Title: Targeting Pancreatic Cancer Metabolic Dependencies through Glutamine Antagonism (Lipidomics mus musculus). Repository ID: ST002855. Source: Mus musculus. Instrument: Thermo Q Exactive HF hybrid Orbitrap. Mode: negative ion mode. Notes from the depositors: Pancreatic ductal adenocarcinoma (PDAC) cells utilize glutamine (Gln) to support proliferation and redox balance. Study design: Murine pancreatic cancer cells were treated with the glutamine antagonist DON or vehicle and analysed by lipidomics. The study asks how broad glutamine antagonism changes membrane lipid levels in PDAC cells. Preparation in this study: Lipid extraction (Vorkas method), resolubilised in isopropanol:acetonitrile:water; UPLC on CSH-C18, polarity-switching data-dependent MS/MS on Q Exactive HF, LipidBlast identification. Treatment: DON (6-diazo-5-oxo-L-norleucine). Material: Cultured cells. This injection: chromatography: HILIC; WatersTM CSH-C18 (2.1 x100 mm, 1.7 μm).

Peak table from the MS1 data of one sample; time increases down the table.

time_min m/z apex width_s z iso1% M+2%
2.05 419.320 1.5e4 9 - - -
2.05 352.978 1.4e4 10 - - -
2.05 831.554 1.3e4 6 1 49 -
2.05 374.238 1.3e4 9 - - -
2.05 433.335 1.3e4 12 - - -
2.05 480.333 1.2e4 6 - - -
2.05 786.645 1.2e4 5 - - -
2.05 387.026 1.2e4 12 - - -
2.05 446.267 1.1e4 8 - - -
2.05 468.333 1.1e4 5 - - -
2.05 439.281 1.0e4 9 - - -
2.05 447.064 1.0e4 8 - - -
2.05 521.275 1.0e4 8 - - -
2.05 446.258 9.9e3 9 - - -
2.05 743.594 9.6e3 5 - - -
2.05 410.291 8.8e3 8 - - -
2.05 352.213 8.4e3 13 - - -
2.05 421.329 8.1e3 9 - - -
2.05 432.952 7.4e3 10 - - -
2.05 409.267 7.4e3 6 - - -
2.05 353.216 7.2e3 22 - - -
2.05 572.318 7.1e3 6 - - -
2.05 540.214 6.8e3 10 - - -
2.05 351.145 6.7e3 9 - - -
2.05 453.459 6.5e3 8 - - -
2.05 376.236 6.4e3 9 - - -
2.07 571.289 4.3e4 9 1 33 -
2.07 702.514 4.3e4 7 1 54 -
2.07 522.284 3.6e4 8 - - -
2.07 449.313 3.2e4 9 1 35 -
2.07 688.498 2.9e4 9 1 62 -
2.07 505.375 2.3e4 12 1 53 -
2.07 526.315 2.0e4 8 - - -
2.07 438.265 1.3e4 6 - - -
2.07 679.308 1.3e4 12 - - -
2.07 373.045 1.1e4 12 - - -
2.07 478.294 1.1e4 8 - - -
2.07 391.174 1.1e4 12 - - -
2.07 512.299 1.0e4 9 - - -
2.07 739.443 9.9e3 10 - - -
2.07 770.501 8.9e3 10 1 47 -
2.07 567.233 7.6e3 9 - - -
2.07 358.946 6.3e3 12 - - -
2.09 705.488 2.0e4 8 1 46 -
2.09 408.167 1.7e4 9 1 27 -
2.09 377.158 1.5e4 9 - - -
2.09 358.151 1.3e4 12 - - -
2.09 448.997 1.1e4 13 - - -
2.09 585.209 1.0e4 8 - - -
2.09 678.469 9.9e3 5 - - -
2.09 463.248 9.6e3 10 - - -
2.09 409.244 7.7e3 12 - - -
2.11 489.190 2.9e4 9 - - -
2.11 503.206 2.3e4 9 - - -
2.11 525.263 1.5e4 9 - - -
2.11 571.194 1.5e4 8 1 26 -
2.11 502.968 6.1e3 13 - - -
2.13 397.158 2.9e4 10 1 22 36
2.13 459.149 1.6e4 13 - - -
2.13 479.162 6.9e3 7 - - -
2.13 701.390 6.3e3 8 - - -
2.15 424.178 6.2e4 8 1 20 5
2.15 448.343 1.3e4 8 1 20 -
2.15 367.244 9.1e3 29 - - -
2.15 538.315 8.1e3 11 1 35 -
2.18 552.331 2.0e4 13 1 31 -
2.18 355.228 1.1e4 9 1 22 -
2.18 396.254 1.0e4 8 1 29 -
2.26 623.321 1.3e4 13 1 30 -
2.26 450.263 7.7e3 11 1 17 -
2.33 418.354 5.3e4 7 1 24 -
2.33 404.338 2.3e4 8 1 21 -
2.33 390.323 8.2e3 7 1 29 -
2.35 512.336 6.8e3 8 1 22 -
2.37 379.245 1.3e4 30 - - -
2.42 387.233 1.6e4 8 1 26 -
2.42 583.326 1.2e4 9 1 41 -
2.57 481.299 2.6e4 7 - - -
2.59 451.193 2.6e4 9 3 129 -
2.59 491.280 1.8e4 11 - - -
2.59 508.985 1.5e4 20 - - -
2.59 433.336 1.3e4 13 - - -
2.59 371.066 1.2e4 9 - - -
2.59 600.350 1.0e4 8 - - -
2.59 595.265 1.0e4 11 - - -
2.59 387.026 9.6e3 15 - - -
2.59 698.911 9.0e3 13 - - -
2.59 430.292 8.2e3 9 - - -
2.61 776.583 6.4e4 5 1 26 -
2.61 762.568 5.6e4 5 1 63 -
2.61 436.506 5.2e4 8 1 27 -
2.61 436.182 3.5e4 8 - - -
2.61 465.062 3.0e4 8 - - -
2.61 505.375 3.0e4 12 1 30 -
2.61 739.443 2.5e4 8 1 40 -
2.61 632.562 2.4e4 4 - - -
2.61 887.616 1.9e4 8 - - -
2.61 422.172 1.6e4 8 - - -
2.61 646.578 1.4e4 8 - - -
2.61 790.599 1.4e4 5 - - -
2.61 464.374 1.3e4 9 - - -
2.61 977.678 1.3e4 8 - - -
2.61 586.334 1.3e4 9 - - -
2.61 431.286 1.2e4 8 - - -
2.61 901.632 1.1e4 8 - - -
2.61 420.965 1.1e4 12 - - -
2.61 482.349 1.0e4 8 - - -
2.61 404.267 8.1e3 11 - - -
2.64 654.510 5.8e4 8 1 46 -
2.64 491.359 5.3e4 8 1 20 -
2.64 480.369 4.4e4 8 - - -
2.64 668.526 4.0e4 8 1 44 -
2.64 449.313 3.2e4 8 - - -
2.64 799.657 2.7e4 7 1 69 -
2.64 435.275 2.5e4 8 - - -
2.64 464.338 2.4e4 6 - - -
2.64 449.361 2.1e4 8 - - -
2.64 474.289 2.1e4 8 - - -
2.64 460.354 2.0e4 7 - - -
2.64 437.183 1.8e4 7 - - -
2.64 488.305 1.7e4 9 - - -
2.64 521.275 1.6e4 8 - - -
2.64 474.299 1.5e4 9 - - -
2.64 395.258 1.5e4 9 - - -
2.64 464.009 1.4e4 8 - - -
2.64 468.333 1.3e4 6 - - -
2.64 393.293 1.3e4 9 - - -
2.64 391.174 1.1e4 12 - - -
2.64 451.285 9.2e3 12 - - -
2.64 393.124 8.6e3 11 - - -
2.64 361.969 7.9e3 18 - - -
2.66 463.328 2.6e4 12 - - -
2.66 419.320 2.6e4 11 - - -
2.66 438.322 2.2e4 8 - - -
2.66 373.045 2.0e4 11 - - -
2.66 421.260 1.9e4 7 - - -
2.66 488.315 1.9e4 9 - - -
2.66 393.285 1.5e4 12 - - -
2.66 803.644 1.5e4 5 - - -
2.66 508.364 1.4e4 7 - - -
2.66 358.151 1.4e4 11 - - -
2.66 447.064 1.3e4 9 - - -
2.66 426.933 1.1e4 9 - - -
2.66 504.331 1.0e4 7 - - -
2.68 483.343 3.3e4 9 - - -
2.68 477.344 2.8e4 9 - - -
2.68 469.328 2.4e4 9 - - -
2.68 578.274 2.1e4 12 - - -
2.68 402.270 1.4e4 12 - - -
2.68 409.244 1.2e4 12 - - -
2.70 479.283 5.0e4 8 1 30 18
2.70 429.289 3.1e4 12 - - -
2.70 553.875 2.6e4 12 - - -
2.70 539.859 1.7e4 4 - - -
2.70 526.351 9.1e3 4 - - -
2.70 592.291 9.0e3 5 - - -
2.72 540.331 4.9e4 9 1 33 -
2.75 524.299 1.3e4 9 1 32 -
2.75 622.334 1.2e4 8 - - -
2.75 681.324 8.8e3 7 - - -
2.75 636.350 8.6e3 7 1 27 -
2.81 358.239 9.8e3 8 1 29 -
2.83 573.391 6.0e4 8 1 31 6
2.83 655.394 1.7e4 8 1 34 -
2.83 669.410 1.4e4 8 1 36 -
2.83 590.381 8.6e3 8 - - -
2.83 737.398 8.0e3 8 1 34 -
2.83 662.366 7.2e3 9 - - -
2.83 563.362 6.1e3 8 - - -
2.85 566.347 3.0e4 9 - - -
2.85 513.369 1.6e4 8 - - -
2.85 452.278 1.6e4 9 1 25 -
2.85 586.400 1.3e4 8 - - -
2.85 506.325 9.9e3 8 1 22 -
2.85 648.351 7.7e3 10 1 49 -
2.85 723.382 6.0e3 8 - - -
2.88 401.087 4.6e4 8 1 13 15
2.88 461.108 8.4e3 8 - - -
2.90 511.304 1.0e4 8 1 26 -
2.90 411.275 7.5e3 9 1 27 -
2.94 437.247 1.0e4 9 1 26 36
2.96 444.204 3.0e4 8 1 28 8
2.96 461.291 2.7e4 9 1 32 -
2.96 447.276 1.1e4 8 - - -
2.96 485.338 7.0e3 8 1 31 -
2.96 400.213 6.2e3 7 1 29 -
2.99 478.294 5.0e4 9 1 28 4
2.99 355.228 4.2e4 8 1 26 -
3.03 538.352 3.0e4 8 1 26 -
3.03 524.336 9.6e3 8 1 28 -
3.07 387.276 2.2e4 12 1 26 -
3.07 357.160 9.6e3 7 - - -
3.07 463.208 6.7e3 7 - - -
3.10 381.205 2.1e4 8 1 28 -
3.10 384.179 1.9e4 8 1 24 -
3.10 367.189 1.6e4 8 1 25 -
3.10 446.385 1.3e4 7 1 29 -
3.10 449.192 8.3e3 8 - - -
3.14 526.352 5.2e4 8 1 28 4
3.14 466.330 2.2e4 7 1 28 -
